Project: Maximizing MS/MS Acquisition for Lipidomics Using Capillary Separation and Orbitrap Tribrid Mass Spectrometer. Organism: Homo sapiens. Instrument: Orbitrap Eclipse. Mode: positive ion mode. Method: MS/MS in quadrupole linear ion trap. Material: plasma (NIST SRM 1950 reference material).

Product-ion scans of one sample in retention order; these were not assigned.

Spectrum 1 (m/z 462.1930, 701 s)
- > 10 %: 72.957	340.975	358.928	429.139
- ≤ 10 %: 91.060	119.068	120.092	133.161	149.010	167.015	222.984	224.996	342.881	444.985

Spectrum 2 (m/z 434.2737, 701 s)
- > 10 %: 119.052	120.092	121.102	135.057	136.052	137.106
- ≤ 10 %: 69.042	122.069	123.070	128.988	129.973	149.091	417.301	418.249

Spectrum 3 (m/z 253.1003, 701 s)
- > 10 %: 54.951	57.001	58.977	66.961	69.025	81.111	83.039	84.963	96.992	99.046	107.020	109.075	118.991	121.108	123.106	125.052	133.133	137.092	141.057	147.063	151.005	179.028	189.154	195.068	197.056	211.212	228.867	235.178

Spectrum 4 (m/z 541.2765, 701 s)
- > 10 %: 123.115	127.028
- ≤ 10 %: 119.098	149.065	155.027	189.117	193.191	197.114	243.202	251.119	257.301	279.755	285.138	301.966	313.262	334.984	367.240	373.246	407.052	421.108	430.277	453.123	472.847	481.328	485.419	495.106	499.406	520.205

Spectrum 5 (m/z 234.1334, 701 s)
- > 10 %: 57.055	179.119	220.117
- ≤ 10 %: 81.026	95.025	101.054	105.043	107.026	109.072	122.991	133.038	135.055	137.120	146.957	163.072	175.087	177.115	216.957	219.160

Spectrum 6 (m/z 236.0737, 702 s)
- > 10 %: 57.017	57.999	77.008	95.120	140.951	179.117	180.070	219.123	221.101
- ≤ 10 %: 55.925	58.988	96.129	104.037	104.959	121.058	124.143	132.982	136.125	142.022	178.803	190.136	208.100	217.927	219.904

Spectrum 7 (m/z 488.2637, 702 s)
- > 10 %: 74.071	75.042	119.102	120.035	135.067
- ≤ 10 %: 133.020	136.039	281.078	415.199	416.085	418.978

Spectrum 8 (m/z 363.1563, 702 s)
- > 10 %: 81.092	84.065	102.121	123.101	143.041	145.033	148.995	159.040	184.185	193.128	202.107	216.132	245.151	324.287	345.183
- ≤ 10 %: 58.007	66.946	85.017	95.084	99.076	115.046	121.157	124.133	156.091	203.078	227.049	228.160	234.245

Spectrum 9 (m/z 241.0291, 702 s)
- > 10 %: 54.957	57.057	66.924	69.018	71.070	80.994	83.055	93.037	95.112	100.071	104.947	107.045	109.050	111.141	114.027	121.044	123.056	125.015	135.109	145.079	149.068	157.077	171.092	185.079	195.073	213.099	222.810	223.177

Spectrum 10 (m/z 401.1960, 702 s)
- > 10 %: 105.096	119.115
- ≤ 10 %: 57.004	60.964	80.951	85.090	97.074	109.034	110.917	121.081	123.107	132.989	239.019	301.265	322.881	327.167	359.267	383.152

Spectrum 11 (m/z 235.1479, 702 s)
- > 10 %: 56.970	179.110	220.052
- ≤ 10 %: 80.977	93.043	95.082	101.056	105.116	109.102	121.134	123.076	133.037	161.035	175.098	189.068	193.085	217.107

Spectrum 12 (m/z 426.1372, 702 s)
- > 10 %: 56.986	58.917	69.053	71.042	100.086	101.077	102.018	107.073	125.086	138.154	142.087	143.184	161.003	172.091	183.996	184.891	202.140	210.075	228.990	271.085	285.061	288.843	320.276	326.238	348.387	355.329	376.188	391.403

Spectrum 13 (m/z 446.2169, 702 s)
- > 10 %: 98.989	119.090	135.063	359.948
- ≤ 10 %: 69.009	73.033	91.061	129.059	133.020	146.990	149.034	167.034	203.106	281.023	341.977	359.058	415.182

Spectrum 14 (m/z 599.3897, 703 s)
- > 10 %: 80.986	102.091	123.068	133.141	166.216	168.088	184.076	185.182	216.154	255.156	298.175	385.012	385.431	386.845	416.249	437.158	499.375	525.170	581.158
- ≤ 10 %: 119.046	245.078	272.985	416.777	449.341	477.105	491.590	502.196	537.657

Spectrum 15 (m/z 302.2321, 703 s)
- > 10 %: 55.017	57.022	67.046	80.991	85.078	95.027	99.036	102.069	113.043	123.094	202.235	213.109	285.067
- ≤ 10 %: 70.964	83.082	93.023	105.076	109.137	132.984	145.052	162.006	163.062	189.064	200.990	201.907	207.145	242.137	284.277

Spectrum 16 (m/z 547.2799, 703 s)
- > 10 %: 119.026	133.125	134.033
- ≤ 10 %: 82.911	116.100	120.138	121.036	159.129	285.152	368.097	436.880	485.236	530.145

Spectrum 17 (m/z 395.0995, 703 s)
- > 10 %: 80.984	120.989	123.105	165.002	231.057	271.091	335.328	377.057
- ≤ 10 %: 83.018	95.042	98.904	110.945	133.011	157.160	189.090	197.091	202.204	207.107	214.951	219.005	224.859	244.967	246.927	261.077	265.164	270.103	338.939	350.268

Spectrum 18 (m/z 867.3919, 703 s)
- > 10 %: 337.083	437.107	438.088	438.443	439.397	453.214	454.126	454.498	455.144	719.103
- ≤ 10 %: 90.989	177.183	278.889	366.028	467.387	485.350	516.971	577.161	588.118	621.561	633.850	644.605	659.200	659.746	691.265	711.375	775.347	809.621

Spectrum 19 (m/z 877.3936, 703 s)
- > 10 %: 437.140	463.216	859.392
- ≤ 10 %: 81.037	180.944	212.971	221.214	225.277	229.043	257.997	273.263	295.068	387.241	404.347	538.266	553.093	561.741	593.111	625.895	659.531	690.103	725.339	732.763	799.667	827.437	835.185	847.793	859.939

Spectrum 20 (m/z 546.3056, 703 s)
- > 10 %: 87.984	90.056	114.057	119.076	123.092	132.126	134.986
- ≤ 10 %: 85.963	113.070	120.086	129.128	131.088	142.030	175.099	184.140	245.041	268.895	282.068	284.823	320.282	362.670	385.315	405.259	412.930	415.190	430.289	460.374	528.413

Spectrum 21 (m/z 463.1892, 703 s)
- > 10 %: 72.953	132.995	149.078	167.003	329.116	342.068	359.034	360.031	430.045
- ≤ 10 %: 73.989	91.120	135.118	159.047	168.050	201.973	209.213	223.157	225.065	226.908	229.032	241.033	299.014	301.159	340.989	343.956	356.019	445.184	446.049

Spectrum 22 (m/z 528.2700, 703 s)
- > 10 %: 114.077	119.068
- ≤ 10 %: 89.057	133.153	135.084	202.022	510.331

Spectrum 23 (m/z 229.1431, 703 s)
- > 10 %: 54.947	68.987	95.055	100.044	108.051	114.129	115.130
- ≤ 10 %: 56.999	72.954	83.052	88.110	101.041	105.071	109.027	111.033	123.113	150.946	159.021	173.119	183.130	211.028

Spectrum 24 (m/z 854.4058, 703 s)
- > 10 %: 118.952	437.247	438.222	439.239	440.167
- ≤ 10 %: 123.047	132.929	197.036	385.222	438.706	439.796	623.003	720.450	854.416

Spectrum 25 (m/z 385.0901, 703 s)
- > 10 %: 72.993	91.015	99.011	102.070	148.974	166.970	202.102	221.065	225.076	227.032	239.022	295.100	298.987
- ≤ 10 %: 54.895	81.016	123.106	159.964	171.994	184.024	193.143	234.077	243.765	244.102	281.036	284.163	285.222	313.084	367.324

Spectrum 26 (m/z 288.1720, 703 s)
- > 10 %: 56.933	68.994	71.096	72.949	73.967	84.997	86.044	99.082	102.008	116.074	134.991	158.944	202.065	203.050	214.993	269.974
- ≤ 10 %: 66.950	70.025	81.001	82.945	88.093	95.065	112.100	113.013	119.093	148.045	169.126	253.064

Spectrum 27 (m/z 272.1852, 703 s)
- > 10 %: 57.023	109.095	149.091	195.097	254.179	255.064
- ≤ 10 %: 54.907	57.901	67.067	68.987	71.033	85.070	95.063	97.058	99.989	104.039	123.157	135.007	136.985	141.935	144.929	151.008	159.039	160.024	167.023	201.163	216.187	237.153

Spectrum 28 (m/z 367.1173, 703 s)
- > 10 %: 58.906	203.059	226.170	243.987	307.357
- ≤ 10 %: 56.963	81.024	85.064	101.095	102.084	118.951	121.100	135.072	144.953	153.040	161.096	163.196	164.960	171.020	201.965	225.820	251.160	279.097	293.184	324.307	331.053	348.907	349.362

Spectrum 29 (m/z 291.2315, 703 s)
- > 10 %: 56.920	95.111	107.094	120.991	123.144	197.032	273.085
- ≤ 10 %: 58.980	70.984	81.030	82.967	84.021	85.033	104.897	119.088	137.046	159.067	160.961	175.150	179.112	199.080	213.062	231.040	235.076	243.170	245.171	249.259	263.030

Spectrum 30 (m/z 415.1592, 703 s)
- > 10 %: 118.906	133.154	135.076
- ≤ 10 %: 129.058

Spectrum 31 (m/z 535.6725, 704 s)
- > 10 %: 81.024	112.128	119.137	120.925	123.095	184.070	185.173	202.039	216.161	249.951	257.984	284.243	284.814	285.264	298.981	324.193	335.298	378.899	392.111	406.670	407.104	412.829	450.258	459.265	464.307	485.270	485.915	526.440

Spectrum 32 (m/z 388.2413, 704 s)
- > 10 %: 56.976	71.037	80.991	84.098	85.082	101.031	111.070	123.062	124.055	129.097	142.985	145.030	147.024	184.220	202.058	216.104	225.066	227.032	243.209	284.048	284.729	355.173
- ≤ 10 %: 90.959	99.005	174.863	225.790	324.071	371.009

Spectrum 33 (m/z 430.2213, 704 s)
- > 10 %: 99.086	119.106	123.059	133.063	134.049	135.087	216.092	359.970
- ≤ 10 %: 68.961	72.995	81.010	84.073	85.100	91.056	111.017	118.117	120.037	129.154	149.105	159.009	167.052	203.234	242.137	279.085	280.095	342.039	358.872	359.236

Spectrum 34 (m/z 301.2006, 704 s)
- > 10 %: 54.903	56.924	57.924	67.082	81.048	83.093	86.009	95.120	99.052	107.110	113.142	119.020	123.126	126.092	135.049	149.162	162.939	214.994	216.029	240.134	241.045	242.060	245.151	255.056	259.825	273.050	282.946	283.252

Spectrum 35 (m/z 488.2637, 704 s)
- > 10 %: 75.081	76.002	99.032	119.059	120.133	133.115	135.086	136.095
- ≤ 10 %: 102.070	121.002	148.149	185.080	225.268	251.217	279.267	281.081	282.049	283.155	346.748	401.979	415.723	416.113	417.239	420.052

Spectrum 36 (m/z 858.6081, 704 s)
- > 10 %: 120.147	125.134	190.952	197.130	273.222	381.147	399.164	416.150	436.891	438.284	439.477	446.187	483.254	483.568	514.790	535.000	542.165	552.279	553.275	587.286	598.034	654.915	665.187	683.467	724.160	762.431	772.379	806.093

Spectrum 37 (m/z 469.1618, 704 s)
- > 10 %: 184.145	202.053	370.195
- ≤ 10 %: 58.943	86.955	89.007	101.995	106.954	123.076	132.998	133.946	142.065	169.074	170.954	176.126	183.095	210.886	215.128	250.902	285.047	320.234	369.786	394.169	410.318	417.236	428.107	452.077	453.373

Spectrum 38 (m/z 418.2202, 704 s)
- > 10 %: 119.076	120.124	121.156
- ≤ 10 %: 122.103

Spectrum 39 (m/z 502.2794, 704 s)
- > 10 %: 89.090	119.114	120.054	121.087	299.079	408.937	415.156
- ≤ 10 %: 70.076	71.075	71.982	86.105	123.098	128.975	135.076	136.025	147.038	149.106	166.906	201.989	281.070	313.844	314.231	345.014	358.760	416.169	440.235	467.371	485.272

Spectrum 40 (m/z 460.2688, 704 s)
- > 10 %: 119.094	120.115	135.051	416.196
- ≤ 10 %: 68.958	72.988	123.057	133.179	136.087	146.966	149.012	166.991	202.113	221.149	223.181	225.041	227.050	239.110	240.933	281.161	282.133	284.750	301.043	412.877

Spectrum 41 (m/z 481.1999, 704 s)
- > 10 %: 123.154	329.015	347.006	347.380	421.271	462.999	463.341
- ≤ 10 %: 81.003	97.087	120.052	143.144	163.040	177.036	193.154	195.022	213.113	299.246	302.112	309.118	322.228	329.379	346.670	373.147	374.119	423.345	437.307	445.388	464.121

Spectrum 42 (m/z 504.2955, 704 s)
- > 10 %: 88.115	90.047	119.025
- ≤ 10 %: 71.973	101.963	120.077	121.032	132.987	135.138	174.159	251.134	256.097	281.143	298.877	300.015

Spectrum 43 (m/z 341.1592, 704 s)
- > 10 %: 72.997	90.988	99.070	133.043	176.977	324.939
- ≤ 10 %: 56.911	80.986	83.087	123.149	165.098	229.069	295.025	323.234

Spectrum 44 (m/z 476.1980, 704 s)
- > 10 %: 81.002	84.089	102.069	123.084	143.130	148.997	166.993	184.069	202.046	222.053	225.098	227.082	228.222	234.275	241.187	241.856	284.079	285.275	298.114	299.881	302.037	334.692	371.965	372.275	378.958	384.752	412.284	412.672

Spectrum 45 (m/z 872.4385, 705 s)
- > 10 %: 119.109	133.099	437.169
- ≤ 10 %: 83.071	86.958	90.931	107.927	134.979	169.038	201.027	281.132	318.332	323.207	415.045	438.258	440.262	441.106	441.413	441.999	696.349	744.192	809.942

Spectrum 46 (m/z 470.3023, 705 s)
- > 10 %: 184.160	370.214	470.309
- ≤ 10 %: 58.911	82.947	84.029	117.084	123.086	126.919	128.052	132.992	155.009	166.218	183.182	185.121	291.203	329.200	381.265	392.000	393.438	399.189	410.086	410.469	417.060	452.155	452.485	453.467	462.048

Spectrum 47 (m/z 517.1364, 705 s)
- > 10 %: 102.130	103.132	119.027	119.995
- ≤ 10 %: 85.085	123.150	135.041	202.124	221.102	224.952	239.156	416.195	469.162	471.216	485.118

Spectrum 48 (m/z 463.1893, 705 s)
- > 10 %: 73.041	119.078	133.031	148.944	343.033	358.938	359.930	361.025	431.067
- ≤ 10 %: 80.976	84.054	91.084	141.042	151.034	166.982	171.043	184.196	201.992	223.035	225.042	226.891	279.216	341.399	345.171	361.787	397.696	411.276	447.050

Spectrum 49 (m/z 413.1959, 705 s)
- > 10 %: 119.115	123.065	129.078	133.098	134.997
- ≤ 10 %: 69.001	80.922	82.951	85.077	95.075	97.037	100.978	110.974	116.919	149.037	150.900	167.120	173.019	181.061	197.055	201.975	203.242	223.077	261.130	279.096	284.819	301.174	395.289

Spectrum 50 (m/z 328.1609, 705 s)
- > 10 %: 57.035	98.953	196.249	221.130	225.000	239.132
- ≤ 10 %: 69.012	72.877	83.015	84.054	84.952	95.124	97.082	123.050	124.069	125.110	143.112	145.079	152.981	202.114	215.222	216.007	227.217	229.114	234.106	252.020	293.355	310.158

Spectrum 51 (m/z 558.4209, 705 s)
- > 10 %: 100.073	116.047	117.159	119.024	123.068	133.092	135.076	142.910	144.125	168.972	175.146	184.059	195.212	251.082	261.167	283.993	285.237	295.337	344.258	369.122	391.967	397.860	412.376	414.944	422.910	437.336	453.161	523.190
